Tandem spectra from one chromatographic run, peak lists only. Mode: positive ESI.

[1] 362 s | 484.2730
#m/z;int
482.291;7
481.307;6
312.258;9
300.266;19
299.262;100
271.181;7
255.172;6
237.110;7
235.133;11
205.085;53
188.055;14
187.075;15
173.024;16
163.114;9
155.011;12
142.052;48
141.064;8
135.119;13
130.051;52
125.096;6
116.073;8
114.058;9
109.103;16
107.087;10
99.044;6
98.985;11
88.041;6
84.046;12

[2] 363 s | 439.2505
#m/z;int
437.201;16
383.188;3
300.266;20
299.262;100
297.245;5
295.153;3
285.245;3
268.266;16
243.238;4
237.111;5
216.062;3
209.083;4
205.158;2
195.104;5
193.085;3
179.109;3
169.095;3
155.013;10
149.101;3
147.120;4
137.137;3
135.082;3
133.103;3
123.119;5
123.080;3
123.041;6
95.088;5
85.102;4

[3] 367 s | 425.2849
#m/z;int
407.275;5
383.189;7
329.254;7
328.252;18
310.241;9
281.171;4
257.183;4
237.112;5
214.187;9
173.138;4
165.057;4
162.093;7
159.120;6
153.112;6
152.109;50
148.064;6
145.101;5
123.044;6
121.085;15
120.082;100
118.072;4
117.069;17
116.104;4
109.103;3
107.085;3
105.070;6
93.070;4
91.055;17

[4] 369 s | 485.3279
#m/z;int
485.327;24
483.303;12
300.266;12
299.260;54
281.255;8
245.230;8
237.112;18
223.091;8
206.087;12
205.083;100
195.100;9
188.059;45
187.075;56
159.079;11
155.147;9
142.051;85
141.065;8
139.078;8
133.102;11
130.051;80
123.043;11
121.103;8
114.055;16
102.054;14
95.086;13
95.060;9
84.046;21
76.042;8

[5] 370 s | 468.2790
#m/z;int
451.311;5
333.175;7
314.275;6
300.264;6
299.266;20
298.250;9
297.250;31
296.262;100
279.162;6
252.269;7
251.260;15
250.256;49
237.109;8
187.151;5
186.114;8
155.012;79
149.136;6
147.120;8
145.100;6
135.118;6
123.045;7
121.102;5
110.099;8
109.102;8
98.985;23
95.087;12
88.042;14
83.086;6

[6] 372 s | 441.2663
#m/z;int
439.246;6
439.204;5
383.190;4
300.264;5
299.264;23
268.268;6
255.126;4
251.129;6
237.111;7
235.139;5
202.110;3
191.143;5
173.137;3
173.023;13
163.119;4
161.135;3
157.104;4
156.016;4
155.012;100
149.097;5
137.128;4
133.069;5
123.117;3
123.046;6
121.103;6
121.064;4
98.985;42
95.086;5

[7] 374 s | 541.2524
#m/z;int
541.252;100
539.343;15
539.299;7
514.260;9
513.257;34
485.256;9
466.252;5
437.219;5
393.193;5
353.200;7
351.223;7
323.190;8
295.130;5
293.144;5
255.116;5
237.111;7
235.129;5
193.088;7
181.085;8
179.112;5
165.054;5
145.101;6
137.097;5
133.100;5
123.043;8
121.102;6
109.103;5
95.085;8

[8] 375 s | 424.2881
#m/z;int
424.288;6
407.297;1
406.280;4
351.250;2
350.250;6
271.284;4
270.283;20
265.119;1
253.275;15
252.272;100
222.116;1
187.151;1
179.112;1
155.013;5
145.103;1
137.061;1
121.102;1
107.085;1
98.986;2
98.094;1
97.103;1
95.087;1

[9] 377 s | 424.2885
#m/z;int
424.285;11
406.280;5
350.248;6
326.940;2
271.285;5
270.283;23
263.130;3
253.277;20
252.273;100
237.113;5
195.100;2
191.072;2
189.130;3
157.014;2
155.013;5
133.066;3
120.082;4
119.087;3
117.069;3
84.081;3

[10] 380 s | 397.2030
#m/z;int
397.203;100
311.146;3
301.209;3
293.180;3
241.158;3
237.113;4
209.082;7
195.106;6
175.152;3
163.112;3
140.962;3
135.118;3
123.116;6
117.073;3
106.074;3
97.103;4
91.054;4

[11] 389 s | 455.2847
#m/z;int
453.304;10
397.206;31
314.281;7
313.277;28
237.118;5
223.101;5
213.132;5
209.082;6
193.123;6
189.048;5
177.090;5
173.021;12
156.016;7
155.012;100
145.105;5
123.040;11
121.102;7
116.997;5
104.050;7
98.985;48
95.084;7
80.059;5

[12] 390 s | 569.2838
#m/z;int
569.282;100
567.343;7
567.273;28
551.271;7
541.288;5
539.271;8
510.265;5
507.335;4
341.156;4
323.156;4
311.151;5
309.130;5
295.148;5
278.215;4
249.152;4
242.191;4
239.094;4
237.124;5
205.087;5
193.083;6
181.085;4
165.049;5
123.043;8
121.101;4
121.062;4

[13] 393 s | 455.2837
#m/z;int
453.264;3
453.208;3
397.207;7
313.272;4
293.149;3
237.112;3
229.048;4
228.239;3
225.161;3
211.096;3
201.167;3
197.078;4
181.088;3
173.137;3
173.020;4
169.109;3
155.012;100
147.116;4
145.104;3
141.057;3
137.099;3
124.118;2
123.044;6
121.102;7
105.071;4
98.986;43
97.101;4
67.055;2

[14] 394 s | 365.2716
#m/z;int
365.275;100
363.257;6
363.180;5
352.098;25
348.274;5
347.261;31
338.074;8
337.075;65
334.088;8
313.074;12
301.210;5
237.111;8
194.133;4
183.122;5
165.097;4
137.061;7
123.042;5

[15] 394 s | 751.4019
#m/z;int
751.399;100
749.539;4
749.461;6
505.532;3
503.327;3
407.179;3
353.163;5
277.154;5
193.086;4
177.116;4
149.098;4
133.099;4

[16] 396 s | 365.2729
#m/z;int
365.274;100
363.258;2
352.100;2
348.266;5
347.262;19
337.077;3
311.061;1
263.208;1
237.109;3
194.131;4
179.075;1
165.092;3
157.017;1
152.083;2
151.079;3
137.100;1
137.061;3
135.116;2
135.083;1
133.104;1
125.061;1
123.081;1
123.045;1
121.063;2
109.105;1
109.067;2
107.090;1
91.056;1

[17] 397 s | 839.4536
#m/z;int
839.453;100
837.467;4
481.262;4
311.185;4
295.155;5
181.085;5
177.114;5
157.022;5
137.101;4
133.086;5
121.102;4

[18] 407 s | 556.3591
#m/z;int
556.357;100
554.384;2
554.293;3
554.235;2
553.353;4
553.289;5
553.244;7
331.178;1
295.157;2
277.177;2
269.139;2
263.081;1
237.110;2
197.082;2
193.127;1
177.058;1
133.087;3
124.082;1
123.042;4
89.060;2

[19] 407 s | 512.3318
#m/z;int
512.332;100
510.325;2
509.332;2
319.224;2
317.216;2
312.299;2
237.115;2
209.080;3
181.084;2
177.117;2
177.094;2
151.109;2
147.118;3
137.063;2
133.086;4
124.084;2
123.081;3
113.062;2
107.087;3
89.061;3

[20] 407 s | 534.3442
#m/z;int
534.343;100
531.842;4
531.331;5
450.245;1
253.107;1
237.110;3
213.163;1
210.122;1
187.106;1
181.087;1
177.116;1
161.135;1
159.117;1
137.057;2
133.086;5
123.084;1
123.043;1
89.063;4

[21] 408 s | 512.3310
#m/z;int
512.331;100
510.318;1
509.323;4
481.271;1
375.175;1
325.171;1
312.296;2
311.151;1
310.144;1
237.112;1
227.105;1
223.098;1
221.139;1
211.098;1
209.082;1
197.083;1
179.109;1
177.117;1
147.041;1
144.076;2
137.099;1
133.087;5
123.118;1
123.043;3
90.065;1
89.061;6
79.056;1
73.029;1

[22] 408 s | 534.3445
#m/z;int
534.344;100
532.334;1
531.831;1
531.338;4
525.309;1
507.315;1
478.236;1
447.248;1
305.142;1
177.117;2
166.091;1
159.119;1
144.078;1
133.088;3
123.043;1
102.069;1
89.061;4
80.055;1

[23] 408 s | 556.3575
#m/z;int
556.358;100
554.854;1
554.397;2
554.291;7
553.388;4
553.288;15
525.287;1
523.276;3
495.283;1
472.273;1
447.237;1
251.128;1
237.113;1
197.081;1
195.102;1
193.084;1
191.108;1
177.115;1
177.091;1
166.092;1
145.100;1
139.112;1
134.091;1
133.087;4
123.044;1
117.071;1
101.064;1
89.061;3

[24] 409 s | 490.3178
#m/z;int
490.316;100
488.315;1
487.811;3
487.317;4
437.241;1
423.219;1
419.187;1
403.713;1
353.157;1
251.086;2
221.140;2
218.102;1
179.108;2
177.114;5
173.134;1
166.091;1
135.081;1
133.088;8
124.082;1
123.045;1
119.089;1
107.087;1
89.060;2

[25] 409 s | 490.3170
#m/z;int
490.317;100
488.315;2
487.808;1
487.358;1
487.306;5
481.267;1
437.187;1
424.222;1
423.217;1
419.185;1
405.211;1
403.260;1
403.223;1
381.702;1
221.142;3
218.099;1
209.054;1
197.083;1
181.083;1
177.115;2
175.150;1
175.112;1
166.089;1
162.057;1
133.089;6
125.097;1
102.069;1
89.061;6

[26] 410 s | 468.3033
#m/z;int
468.304;100
465.792;4
465.297;4
435.216;1
411.219;5
384.208;2
381.202;5
367.215;1
359.181;1
355.082;1
353.198;1
265.108;2
261.146;1
233.071;2
221.152;2
209.082;2
193.085;1
181.122;2
177.114;4
133.088;6
123.081;1
123.044;2
119.087;2
95.086;2
89.061;8
73.030;1

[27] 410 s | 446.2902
#m/z;int
446.291;100
443.313;3
437.237;2
423.217;4
406.216;3
359.190;2
331.180;2
177.117;5
160.119;2
150.093;2
149.097;3
144.081;2
133.087;8
102.069;3
89.060;5
85.099;2
80.056;2
71.084;3

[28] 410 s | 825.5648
#m/z;int
825.564;100
822.627;1
133.087;1

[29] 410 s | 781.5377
#m/z;int
781.538;100
781.385;1

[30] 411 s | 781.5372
#m/z;int
781.537;100
177.115;1
133.086;1

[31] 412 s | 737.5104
#m/z;int
737.511;100
735.493;1
735.448;1
197.081;1
177.117;1

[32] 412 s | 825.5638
#m/z;int
825.565;100
823.468;1
89.060;1

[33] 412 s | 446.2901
#m/z;int
446.289;100
444.313;11
443.294;4
359.684;4
359.189;4
275.115;15
177.120;4
175.114;4
159.117;8
149.098;7
137.059;6
133.086;11
123.119;4
89.060;9
81.070;6

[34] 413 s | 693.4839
#m/z;int
693.484;100
691.412;1
395.170;1

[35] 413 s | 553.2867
#m/z;int
553.287;100
551.379;3
551.270;21
536.275;1
535.277;3
526.288;2
525.291;7
525.251;4
524.281;7
524.213;2
523.276;19
522.273;3
522.233;3
496.283;2
495.276;3
479.257;1
466.217;1
465.229;2
463.222;1
453.274;2
450.238;2
449.238;2
435.233;1
423.263;2
295.156;1
237.116;1
223.104;1
133.089;1

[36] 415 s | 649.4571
#m/z;int
649.456;100
647.724;1
647.426;5
647.314;1
646.452;3
629.443;1
385.203;2
353.232;1
349.201;1
317.220;1
237.113;2
207.135;1
167.106;1
165.128;2
165.054;2
123.080;1
123.047;2

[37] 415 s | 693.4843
#m/z;int
693.484;100
691.770;2
691.436;3
345.246;1
307.117;1
277.226;1
251.127;1
137.060;2

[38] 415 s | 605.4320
#m/z;int
605.430;100
603.717;3
603.444;3
603.364;6
444.356;3
363.220;3
361.273;3
353.198;3
317.252;4
307.155;4
295.221;3
293.217;3
291.227;3
273.115;3
237.111;3
233.111;3
226.168;3
219.132;3
197.079;8
195.099;3
161.134;3
157.102;3
147.120;3
123.046;3

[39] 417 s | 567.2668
#m/z;int
567.264;28
565.350;1
565.251;100
540.283;1
539.269;2
538.250;1
537.257;3
523.277;3
522.271;1
521.257;2
506.240;3
467.248;1
267.121;1

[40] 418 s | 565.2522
#m/z;int
565.250;100
563.364;1
562.414;1
547.240;1
538.258;1
537.257;2
521.263;1
507.240;1
506.237;3
493.272;1
357.232;1

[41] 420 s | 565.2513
#m/z;int
565.250;100
563.365;3
563.229;1
562.409;1
562.358;1
550.221;1
549.253;1
538.272;1
537.255;2
523.270;1
521.259;2
507.233;1
506.237;2
493.268;1
492.211;1
478.214;1
477.234;1
449.240;1
267.123;1
193.085;1
133.088;1
123.042;1
121.103;1

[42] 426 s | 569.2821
#m/z;int
569.283;100
567.267;13
566.254;10
552.274;2
551.271;7
541.283;2
540.253;3
525.286;2
524.272;2
480.259;4
479.249;8
478.239;4
477.236;2
467.248;2
423.220;2
353.193;2
325.171;2
279.117;2
267.123;1
265.143;2
237.110;2
235.133;2
221.130;2
211.097;2
197.078;2
177.115;2
123.082;2
123.045;4

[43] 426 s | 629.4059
#m/z;int
629.405;100
627.427;21
627.307;4
626.420;3
626.331;3
375.215;3
353.173;3
345.240;4
331.223;4
331.198;3
327.174;3
267.126;3
251.132;3
237.113;3
235.134;4
231.142;3
195.102;4
181.085;4
179.106;3
171.038;3
144.076;3
133.084;4
89.061;4

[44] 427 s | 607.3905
#m/z;int
607.391;100
605.432;34
604.361;4
604.047;6
603.705;4
578.368;3
551.415;3
549.329;3
375.218;3
357.232;3
345.250;3
251.127;2
237.107;4
213.165;3
193.083;4
181.086;3
159.118;3
139.077;3
137.058;3
133.091;4
125.020;3
124.083;4
123.082;3
102.068;4

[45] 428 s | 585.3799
#m/z;int
585.378;100
583.425;4
583.326;3
583.249;4
582.316;2
555.256;2
345.242;3
343.220;2
311.144;3
295.155;2
237.111;2
213.164;3
209.078;5
138.062;2
137.059;3
136.003;2
135.116;3
133.088;6
125.098;4
124.090;4
89.060;3

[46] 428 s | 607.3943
#m/z;int
607.390;100
605.429;53
605.332;6
604.370;4
604.038;3
569.429;3
355.222;3
343.223;4
337.192;3
321.242;3
309.130;3
291.202;3
233.157;3
131.071;3
125.135;3
121.105;3

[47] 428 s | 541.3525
#m/z;int
541.351;100
539.375;5
539.266;4
538.346;5
442.231;3
371.231;3
355.215;3
345.242;4
333.183;3
321.239;5
295.154;4
267.122;5
265.114;3
237.111;6
223.099;4
213.115;3
195.103;7
193.085;4
181.084;3
177.114;3
164.083;4
163.116;3
147.088;3
139.077;3
133.087;9

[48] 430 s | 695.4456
#m/z;int
695.444;100
693.474;11
693.428;5
692.426;3
692.394;2
659.459;3
658.455;3
657.442;6
629.404;2
413.191;2
403.242;2
401.199;2
397.197;2
395.173;3
373.232;3
355.220;2
351.179;2
344.230;2
343.230;5
321.245;5
293.137;3
256.853;2
211.101;2
209.078;2
177.114;4
144.080;2
133.087;5
123.080;3

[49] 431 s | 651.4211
#m/z;int
651.418;100
649.465;8
649.362;2
648.455;2
648.401;2
648.071;2
607.418;2
373.223;3
373.187;2
371.195;4
365.239;2
355.146;3
353.176;3
351.180;3
343.225;2
337.109;2
321.241;5
319.149;1
249.113;2
237.107;2
209.083;2
197.082;2
177.117;4
166.090;2
133.087;3
123.044;2
109.108;2
89.062;2

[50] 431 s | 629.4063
#m/z;int
629.404;100
627.429;13
627.320;1
627.268;2
626.431;1
626.386;3
626.320;2
609.408;2
585.375;2
373.235;1
352.223;1
345.241;2
343.232;3
339.143;1
322.249;1
321.241;3
299.099;1
280.245;1
271.123;1
255.125;1
237.114;2
233.121;1
197.075;1
193.086;2
177.116;2
133.086;4
123.045;2
89.062;3

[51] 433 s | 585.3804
#m/z;int
585.379;100
583.369;2
583.300;3
583.267;2
582.358;1
539.293;1
469.296;1
373.229;2
343.222;2
341.166;1
337.211;1
311.161;1
307.157;1
295.151;1
283.150;1
221.124;1
209.083;2
195.104;1
179.106;1
177.113;3
137.054;1
133.088;4
123.046;3
97.066;2
89.062;1

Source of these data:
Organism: Ceratotherium simum simum
Mass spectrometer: maXis
Preparation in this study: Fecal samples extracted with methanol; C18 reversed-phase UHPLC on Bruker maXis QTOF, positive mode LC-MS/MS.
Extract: methanol
Method: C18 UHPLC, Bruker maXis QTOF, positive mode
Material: feces
Title: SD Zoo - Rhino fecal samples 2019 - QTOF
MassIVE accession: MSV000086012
